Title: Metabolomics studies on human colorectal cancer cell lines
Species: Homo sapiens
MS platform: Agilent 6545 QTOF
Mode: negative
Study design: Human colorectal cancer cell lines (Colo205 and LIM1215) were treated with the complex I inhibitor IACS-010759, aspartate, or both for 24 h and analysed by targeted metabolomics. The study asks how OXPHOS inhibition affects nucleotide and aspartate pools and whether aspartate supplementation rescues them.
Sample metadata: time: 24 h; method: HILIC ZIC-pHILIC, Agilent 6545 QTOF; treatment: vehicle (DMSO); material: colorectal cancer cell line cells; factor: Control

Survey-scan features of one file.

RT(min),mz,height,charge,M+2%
19.27,350.869,2.2e3,-,-
19.27,311.902,2.1e3,-,-
19.29,234.922,6.3e3,-,-
19.29,214.913,2.9e3,-,-
19.29,199.953,2.2e3,-,-
19.30,352.075,7.5e3,-,-
19.30,194.906,2.9e3,-,-
19.31,430.972,2.1e3,-,-
19.32,233.924,8.0e3,-,-
19.32,313.930,5.0e3,-,-
19.32,275.087,3.3e3,-,-
19.32,234.023,2.7e3,-,-
19.32,313.952,2.4e3,-,-
19.32,394.997,2.4e3,-,-
19.33,310.901,6.2e3,-,-
19.33,292.911,4.6e3,-,-
19.33,233.942,4.3e3,-,-
19.33,260.025,2.3e3,-,-
19.34,115.921,3.5e3,-,-
19.35,292.891,9.8e3,-,-
19.35,156.947,6.7e3,-,-
19.35,603.985,2.3e3,-,-
19.36,234.925,5.4e3,-,-
19.36,352.097,4.0e3,-,-
19.36,196.903,2.3e3,-,-
19.36,116.929,2.0e3,-,-
19.38,402.010,2.5e3,-,-
19.39,137.936,2.9e3,-,-
19.39,353.078,2.4e3,-,-
19.40,331.000,2.3e3,-,-
19.41,417.073,8.6e3,-,-
19.41,120.053,4.5e3,-,-
19.41,238.978,4.3e3,-,-
19.42,155.962,5.9e3,-,-
19.42,189.030,2.7e3,-,-
19.42,310.875,2.5e3,-,-
19.43,239.157,2.5e3,-,-
19.45,744.081,5.0e3,-,-
19.47,421.065,6.7e3,-,-
19.47,371.538,6.4e3,2,-
19.48,190.031,3.5e3,-,-
19.48,215.050,3.0e3,-,-
19.48,118.051,3.0e3,-,-
19.48,169.098,2.2e3,-,-
19.48,267.159,2.2e3,-,-
19.48,132.030,2.1e3,-,-
19.49,170.997,2.7e3,-,-
19.49,316.998,2.4e3,-,-
19.49,562.898,2.3e3,-,-
19.49,299.010,2.3e3,-,-
19.50,61.999,8.8e3,-,-
19.50,371.559,3.2e3,-,-
19.51,281.002,2.7e3,-,-
19.54,182.064,2.5e3,-,-
19.56,221.029,8.9e3,1,-
19.57,307.001,2.4e3,-,-
19.57,263.037,2.1e3,-,-
19.57,126.028,2.1e3,-,-
19.58,71.014,8.0e3,-,-
19.58,201.055,7.3e3,-,-
19.58,215.032,5.6e3,-,-
19.59,79.019,2.8e3,-,-
19.60,241.029,6.4e3,-,-
19.60,205.069,4.3e3,-,-
19.60,361.145,3.4e3,-,-
19.60,129.019,2.8e3,-,-
19.60,223.170,2.8e3,-,-
19.61,282.033,4.9e3,-,-
19.61,71.025,4.1e3,-,-
19.61,89.024,3.4e3,-,-
19.61,81.046,2.1e3,-,-
19.62,367.127,5.5e3,-,-
19.62,298.988,3.6e3,-,-
19.62,73.030,3.5e3,-,-
19.63,611.142,4.2e3,-,-
19.63,143.035,3.1e3,-,-
19.65,159.030,8.4e3,-,-
19.65,101.025,7.9e3,-,-
19.65,97.030,7.5e3,-,-
19.65,159.045,4.0e3,-,-
19.65,97.042,3.2e3,-,-
19.65,366.108,2.7e3,-,-
19.65,239.158,2.5e3,-,-
19.65,293.175,2.2e3,-,-
19.66,283.048,9.1e3,-,-
19.66,177.040,5.4e3,-,-
19.66,241.051,4.6e3,-,-
19.66,83.014,2.9e3,-,-
19.66,88.013,2.7e3,-,-
19.66,242.069,2.5e3,-,-
19.67,223.045,8.9e3,-,-
19.67,205.052,8.2e3,-,-
19.67,239.041,7.5e3,-,-
19.68,141.034,5.9e3,1,-
19.68,113.024,5.0e3,-,-
19.68,282.053,3.0e3,-,-
19.68,111.008,2.6e3,-,-
19.68,155.080,2.3e3,-,-
19.69,361.006,5.7e3,-,-
19.69,101.037,4.5e3,-,-
19.69,257.030,3.7e3,-,-
19.69,361.027,2.7e3,-,-
19.69,113.037,2.6e3,-,-
19.70,117.033,7.1e3,-,-
19.70,204.056,2.9e3,-,-
19.70,177.056,2.6e3,-,-
19.70,334.124,2.2e3,-,-
19.72,78.977,2.8e3,-,-
19.72,222.014,2.8e3,-,-
19.74,162.049,7.7e3,-,-
19.74,155.066,4.5e3,-,-
19.74,93.046,2.2e3,-,-
19.75,217.030,3.7e3,-,-
19.75,417.095,3.4e3,-,-
19.76,125.038,1.0e4,-,-
19.76,85.030,7.3e3,-,-
19.76,322.976,3.0e3,-,-
19.77,85.041,3.9e3,-,-
19.78,242.051,4.7e3,-,-
19.78,217.011,4.3e3,-,-
19.78,223.064,4.3e3,-,-
19.78,257.028,3.4e3,-,-
19.78,494.971,2.6e3,-,-
19.80,257.003,4.8e3,-,-
19.83,444.995,2.1e3,-,-
19.84,244.905,2.8e3,-,-
19.84,338.948,2.1e3,-,-
19.89,194.904,2.1e3,-,-
19.93,204.913,6.0e3,-,-
19.93,417.095,3.7e3,-,-
19.94,156.946,4.5e3,-,-
19.94,306.096,2.8e3,-,-
19.96,156.959,2.9e3,-,-
19.97,78.978,3.1e3,-,-
19.98,120.053,4.4e3,-,-
20.00,257.925,2.2e3,-,-
20.01,326.850,3.7e3,-,-
20.01,382.817,2.7e3,-,-
20.01,306.098,2.5e3,-,-
20.03,482.960,4.1e3,-,-
20.04,560.900,4.3e3,-,-
20.04,234.924,2.7e3,-,-
20.11,231.004,2.4e3,-,-
20.13,342.846,2.4e3,-,-
20.13,562.897,2.1e3,-,-
20.14,588.073,2.3e3,-,-
20.15,260.879,4.0e3,-,-
20.15,464.762,2.8e3,-,-
20.15,414.767,2.3e3,-,-
20.16,394.998,2.2e3,-,-
20.18,342.824,4.6e3,-,-
20.18,257.930,2.4e3,-,-
20.20,242.980,2.1e3,-,-
20.22,155.069,2.3e3,-,-
20.24,560.899,4.3e3,-,-
20.24,358.820,2.5e3,-,-
20.25,306.097,2.5e3,-,-
20.25,417.096,2.4e3,-,-
20.27,398.790,3.4e3,-,-
20.28,220.887,1.0e4,-,-
20.29,337.925,3.2e3,-,-
20.29,352.097,2.4e3,-,-
20.29,544.962,2.2e3,-,-
20.31,120.053,4.0e3,-,-
20.37,78.977,2.4e3,-,-
20.39,276.873,3.5e3,-,-
20.40,220.904,5.5e3,-,-
20.40,138.956,4.2e3,-,-
20.40,358.820,3.5e3,-,-
20.41,156.946,2.2e3,-,-
20.42,480.736,3.7e3,-,-
20.47,116.973,6.8e3,-,-
20.49,336.816,2.6e3,-,-
20.50,358.798,6.7e3,-,-
20.53,96.960,2.8e3,-,-
20.56,160.965,9.9e3,-,-
20.57,138.942,8.8e3,-,-
20.58,374.795,2.3e3,-,-
20.58,238.878,2.0e3,-,-
20.59,430.738,2.3e3,-,-
20.62,162.949,2.2e3,-,-
20.63,414.765,4.1e3,-,-
20.63,231.005,2.1e3,-,-
20.65,236.908,2.1e3,-,-
20.67,236.878,6.7e3,-,-
20.68,129.019,9.0e3,-,-
20.68,72.970,7.6e3,-,-
20.68,173.008,5.4e3,-,-
20.68,560.899,3.3e3,-,-
20.68,72.981,3.2e3,-,-
20.69,374.772,4.7e3,-,-
20.69,374.795,2.6e3,-,-
20.69,162.948,2.2e3,-,-
20.71,154.915,8.3e3,-,-
20.71,85.041,5.5e3,-,-
20.71,292.846,2.6e3,-,-
20.71,188.998,2.5e3,-,-
20.72,129.033,4.6e3,-,-
20.74,192.040,3.3e3,-,-
20.74,173.025,2.7e3,-,-
